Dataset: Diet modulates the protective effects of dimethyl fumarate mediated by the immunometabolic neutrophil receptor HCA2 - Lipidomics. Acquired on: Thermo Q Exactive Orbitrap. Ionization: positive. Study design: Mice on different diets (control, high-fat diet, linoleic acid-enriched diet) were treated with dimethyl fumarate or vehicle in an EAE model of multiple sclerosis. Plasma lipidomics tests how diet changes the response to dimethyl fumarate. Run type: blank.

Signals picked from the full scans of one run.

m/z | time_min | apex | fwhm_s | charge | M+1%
469.329 | 34.83 | 2.1e4 | 17 | - | -
1125.804 | 34.85 | 3.4e4 | 228 | - | -
1209.783 | 34.85 | 3.0e4 | 148 | - | -
1264.764 | 34.85 | 2.8e4 | 84 | - | -
567.552 | 34.85 | 2.5e4 | 64 | - | -
979.804 | 34.85 | 2.4e4 | 24 | - | -
516.904 | 34.85 | 2.4e4 | 163 | - | -
675.878 | 34.85 | 2.3e4 | 15 | - | -
496.908 | 34.85 | 2.1e4 | 17 | - | -
935.862 | 34.87 | 2.2e4 | 24 | - | -
791.827 | 34.90 | 3.0e4 | 84 | - | -
935.731 | 34.90 | 3.0e4 | 186 | - | -
795.848 | 34.90 | 2.3e4 | 13 | - | -
1127.779 | 34.92 | 3.2e4 | 57 | - | -
970.766 | 34.92 | 2.4e4 | 23 | - | -
1003.848 | 34.92 | 2.4e4 | 21 | - | -
526.909 | 34.92 | 2.4e4 | 11 | - | -
854.854 | 34.92 | 2.2e4 | 12 | - | -
705.656 | 34.94 | 5.9e4 | 658 | - | -
632.585 | 34.94 | 2.8e4 | 235 | - | -
510.477 | 34.94 | 2.7e4 | 58 | - | -
591.589 | 34.94 | 2.5e4 | 180 | - | -
1236.735 | 34.94 | 2.4e4 | 8 | - | -
886.848 | 34.94 | 2.3e4 | 38 | - | -
867.874 | 34.94 | 2.2e4 | 25 | - | -
678.628 | 34.96 | 4.1e4 | 665 | - | -
638.653 | 34.96 | 3.6e4 | 282 | - | -
894.843 | 34.96 | 2.9e4 | 142 | - | -
624.931 | 34.96 | 2.5e4 | 256 | - | -
815.066 | 34.96 | 2.4e4 | 38 | - | -
1193.785 | 34.96 | 2.3e4 | 21 | - | -
694.716 | 34.96 | 2.1e4 | 11 | - | -
818.858 | 34.99 | 3.3e4 | 152 | - | -
952.812 | 34.99 | 2.5e4 | 12 | - | -
829.082 | 34.99 | 2.5e4 | 11 | - | -
1063.778 | 35.01 | 2.6e4 | 45 | - | -
1142.803 | 35.01 | 2.3e4 | 35 | - | -
722.504 | 35.01 | 2.2e4 | 12 | - | -
965.057 | 35.01 | 2.2e4 | 11 | - | -
879.739 | 35.01 | 2.1e4 | 17 | - | -
